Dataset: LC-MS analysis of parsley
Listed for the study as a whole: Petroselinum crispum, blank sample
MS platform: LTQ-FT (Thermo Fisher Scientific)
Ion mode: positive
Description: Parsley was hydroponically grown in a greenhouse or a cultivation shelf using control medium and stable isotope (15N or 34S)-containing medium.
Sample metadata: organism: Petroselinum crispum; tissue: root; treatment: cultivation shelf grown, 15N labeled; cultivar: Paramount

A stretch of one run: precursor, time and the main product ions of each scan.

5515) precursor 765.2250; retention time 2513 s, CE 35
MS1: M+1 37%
251.1021	0.108
277.1484	0.084
279.2009	0.098
311.1691	0.632
323.2119	0.763
340.9785	0.083
347.1216	0.160
353.2383	0.148
383.3348	0.155
412.7655	0.083
438.2706	0.084
523.1644	0.250
541.1809	0.268
559.3149	1.000
560.4067	0.102
571.3539	0.081
589.2097	0.212
590.0785	0.089
633.6016	0.101
735.2148	0.169
747.3472	0.489
750.3227	0.084

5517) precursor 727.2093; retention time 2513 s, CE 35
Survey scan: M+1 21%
271.1619	1.000
403.2136	0.046
433.0962	0.851
565.1844	0.648

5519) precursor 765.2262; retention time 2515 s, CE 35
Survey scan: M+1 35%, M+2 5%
279.0982	0.089
311.1545	0.891
323.2938	0.708
325.2689	0.448
337.2859	0.098
353.1830	0.137
369.1527	0.102
423.2119	0.107
517.3442	0.090
523.5006	0.108
541.2184	0.293
559.2835	1.000
589.1326	0.177
635.2686	0.152
650.0455	0.083
686.7075	0.103
704.8385	0.080
721.3370	0.103
733.5052	0.083
735.3896	0.280
746.7333	0.440
747.4329	0.203

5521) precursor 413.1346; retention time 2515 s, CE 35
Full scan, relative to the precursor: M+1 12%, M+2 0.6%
351.2601	0.055
395.2353	1.000

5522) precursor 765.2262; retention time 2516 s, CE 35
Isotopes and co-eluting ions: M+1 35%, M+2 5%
311.0853	0.834
323.2970	0.735
324.3091	0.248
341.3019	0.245
347.3472	0.165
432.1828	0.127
523.2924	0.255
530.4342	0.144
537.9056	0.156
541.5158	0.407
559.1682	1.000
560.1674	0.408
589.4323	0.182
602.8578	0.232
616.9350	0.128
632.9753	0.120
672.2385	0.120
677.2483	0.145
684.9600	0.184
735.2813	0.370
748.4496	0.200
753.6451	0.161

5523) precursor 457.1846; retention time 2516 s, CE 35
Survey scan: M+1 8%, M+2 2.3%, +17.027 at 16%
187.2382	0.078
205.0257	0.236
209.1281	0.168
228.9402	0.072
254.0666	0.090
277.2364	0.224
289.1208	0.096
293.1297	0.078
295.1872	1.000
307.2057	0.078
308.9622	0.078
325.1804	0.340
337.3036	0.305
340.1844	0.115
371.1968	0.898
395.2632	0.301
403.4428	0.133
413.2841	0.830
421.0507	0.270
436.9047	0.109
439.3510	0.856
448.2730	0.574

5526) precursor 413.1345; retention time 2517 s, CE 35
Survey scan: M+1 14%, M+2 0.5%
351.2238	0.063
395.2640	1.000

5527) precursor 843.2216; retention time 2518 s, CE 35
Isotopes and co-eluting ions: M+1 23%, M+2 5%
301.1781	0.513
463.1642	0.764
549.2374	0.764
595.2161	0.155
681.2300	0.806
711.1897	1.000

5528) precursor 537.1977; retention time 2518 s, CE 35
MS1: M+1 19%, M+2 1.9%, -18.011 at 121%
243.2050	0.205
288.8416	0.255
308.0510	0.221
361.2227	0.268
371.1997	0.205
374.9324	0.237
383.1656	0.205
395.2159	0.221
397.2532	0.442
405.1041	0.286
448.3868	0.207
449.1158	0.205
463.9911	0.448
471.4584	0.301
497.4255	0.752
504.5378	0.604
505.3294	0.205
508.8107	0.191
517.0984	0.220
519.2153	0.647
527.7972	1.000
528.4502	0.680

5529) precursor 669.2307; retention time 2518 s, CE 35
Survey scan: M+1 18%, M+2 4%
251.1565	1.000
292.2171	0.044
365.3229	0.120
382.9125	0.402
515.1234	0.889
595.0546	0.054
611.4151	0.047
625.4920	0.145
637.4931	0.096
651.3511	0.190

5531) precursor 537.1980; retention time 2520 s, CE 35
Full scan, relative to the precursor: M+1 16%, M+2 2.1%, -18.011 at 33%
269.0597	0.161
288.9161	0.149
316.9770	0.257
346.2477	0.147
351.2917	0.201
355.3297	0.120
361.4005	0.161
374.7180	0.379
375.3604	0.324
395.9175	0.161
405.4350	0.202
468.4586	0.243
472.4244	0.299
488.0610	0.229
490.1777	0.257
499.2244	0.280
500.8710	0.306
505.3705	0.236
518.4362	0.147
519.3859	1.000
521.4584	0.270
528.3150	0.228

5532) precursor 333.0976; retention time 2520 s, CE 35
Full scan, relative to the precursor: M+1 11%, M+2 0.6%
126.9021	0.103
138.9408	0.048
154.9077	1.000
161.0024	0.158
177.0618	0.114
195.0099	0.151
283.1817	0.086
315.0341	0.516
